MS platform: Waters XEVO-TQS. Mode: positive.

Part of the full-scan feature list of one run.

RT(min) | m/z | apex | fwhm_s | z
9.53 | 138.809 | 1.1e7 | 14 | -
9.53 | 180.371 | 1.1e7 | 10 | -
9.53 | 139.129 | 1.0e7 | 12 | -
9.53 | 139.257 | 9.2e6 | 12 | -
9.53 | 179.538 | 9.2e6 | 12 | -
9.53 | 139.193 | 8.7e6 | 12 | -
9.53 | 138.873 | 8.7e6 | 14 | -
9.53 | 180.243 | 8.6e6 | 16 | -
9.53 | 138.745 | 8.4e6 | 14 | -
9.53 | 180.307 | 8.1e6 | 12 | -
9.53 | 139.001 | 8.0e6 | 14 | -
9.53 | 179.602 | 7.9e6 | 12 | -
9.53 | 139.321 | 7.8e6 | 12 | -
9.53 | 162.184 | 7.8e6 | 16 | -
9.53 | 199.390 | 7.4e6 | 12 | -
9.53 | 180.179 | 7.4e6 | 14 | -
9.53 | 179.986 | 7.3e6 | 12 | -
9.53 | 179.858 | 6.9e6 | 12 | -
9.53 | 197.533 | 6.7e6 | 14 | -
9.53 | 179.666 | 6.6e6 | 12 | -
9.53 | 221.547 | 6.5e6 | 8 | -
9.53 | 138.681 | 6.5e6 | 12 | -
9.53 | 180.115 | 6.5e6 | 12 | -
9.53 | 179.922 | 6.3e6 | 12 | -
9.53 | 164.105 | 6.0e6 | 14 | -
9.53 | 182.228 | 5.8e6 | 10 | -
9.53 | 181.844 | 5.6e6 | 12 | -
9.53 | 182.036 | 5.5e6 | 12 | -
9.53 | 179.730 | 5.4e6 | 10 | -
9.53 | 138.553 | 5.4e6 | 12 | -
9.53 | 142.908 | 5.0e6 | 10 | -
9.53 | 181.908 | 5.0e6 | 12 | -
9.53 | 181.716 | 4.6e6 | 14 | -
9.53 | 143.484 | 4.2e6 | 8 | -
9.53 | 238.068 | 3.7e6 | 12 | -
9.53 | 196.252 | 3.3e6 | 31 | -
9.57 | 180.819 | 5.4e7 | 16 | -
9.57 | 180.563 | 2.9e7 | 27 | -
9.57 | 180.499 | 2.1e7 | 18 | -
9.57 | 197.021 | 2.1e7 | 29 | -
9.57 | 199.070 | 1.1e7 | 31 | -
9.57 | 199.262 | 1.0e7 | 31 | -
9.57 | 197.469 | 9.7e6 | 14 | -
9.57 | 199.198 | 8.8e6 | 14 | -
9.57 | 198.814 | 7.8e6 | 33 | -
9.57 | 196.444 | 7.3e6 | 20 | -
9.57 | 181.972 | 6.2e6 | 14 | -
9.57 | 98.078 | 4.7e6 | 12 | -
9.57 | 182.100 | 4.7e6 | 16 | -
9.57 | 181.780 | 4.7e6 | 14 | -
9.60 | 140.410 | 7.9e6 | 16 | -
9.60 | 97.758 | 3.9e6 | 12 | -
9.60 | 97.822 | 3.5e6 | 14 | -
9.64 | 139.962 | 2.6e7 | 12 | -
9.64 | 139.770 | 2.5e7 | 14 | -
9.64 | 139.834 | 2.4e7 | 12 | -
9.64 | 140.026 | 2.3e7 | 12 | -
9.64 | 139.898 | 2.3e7 | 12 | -
9.64 | 140.090 | 2.2e7 | 12 | -
9.64 | 140.154 | 2.2e7 | 12 | -
9.64 | 140.218 | 2.2e7 | 10 | -
9.64 | 139.706 | 2.2e7 | 10 | -
9.64 | 139.642 | 2.2e7 | 12 | -
9.64 | 139.577 | 1.9e7 | 10 | -
9.64 | 140.282 | 1.8e7 | 12 | -
9.64 | 139.513 | 1.7e7 | 12 | -
9.64 | 140.346 | 1.2e7 | 14 | -
9.64 | 139.449 | 1.0e7 | 18 | -
9.64 | 155.588 | 8.1e6 | 10 | -
9.64 | 156.100 | 7.8e6 | 12 | -
9.64 | 156.036 | 7.6e6 | 14 | -
9.64 | 155.716 | 6.9e6 | 12 | -
9.64 | 155.972 | 6.8e6 | 10 | -
9.64 | 155.652 | 6.3e6 | 16 | -
9.64 | 155.459 | 5.2e6 | 10 | -
9.64 | 98.014 | 3.8e6 | 12 | -
9.64 | 97.630 | 2.6e6 | 8 | -
9.64 | 156.356 | 2.3e6 | 10 | -
9.67 | 155.844 | 7.6e6 | 8 | -
9.67 | 156.164 | 6.9e6 | 12 | -
9.67 | 199.966 | 4.3e6 | 20 | -
9.67 | 97.886 | 3.4e6 | 20 | -
9.67 | 98.142 | 3.0e6 | 12 | -
9.67 | 154.563 | 2.0e6 | 10 | -
9.67 | 137.976 | 1.8e6 | 12 | -
9.67 | 163.528 | 1.5e6 | 8 | -
9.70 | 201.183 | 2.0e6 | 12 | -
9.74 | 278.538 | 3.0e6 | 12 | -
9.77 | 157.125 | 2.4e6 | 16 | -
9.81 | 59.331 | 2.5e7 | 16 | -
9.81 | 58.627 | 1.6e7 | 16 | -
9.81 | 199.006 | 8.2e6 | 31 | -
9.81 | 198.878 | 7.3e6 | 33 | -
9.81 | 56.129 | 5.2e6 | 12 | -
9.81 | 198.557 | 4.4e6 | 29 | -
9.81 | 118.188 | 2.4e6 | 16 | -
9.81 | 241.078 | 2.2e6 | 8 | -
9.84 | 59.267 | 2.0e7 | 14 | -
9.84 | 59.395 | 1.6e7 | 14 | -
9.84 | 179.538 | 8.2e6 | 14 | -
9.87 | 59.715 | 3.1e7 | 14 | -
9.87 | 60.356 | 2.1e7 | 14 | -
9.87 | 59.459 | 1.2e7 | 14 | -
9.87 | 60.420 | 1.0e7 | 14 | -
9.87 | 58.499 | 7.9e6 | 14 | -
9.87 | 158.405 | 4.2e6 | 20 | -
9.87 | 60.676 | 4.0e6 | 12 | -
9.91 | 60.292 | 2.6e7 | 14 | -
9.91 | 59.587 | 2.3e7 | 16 | -
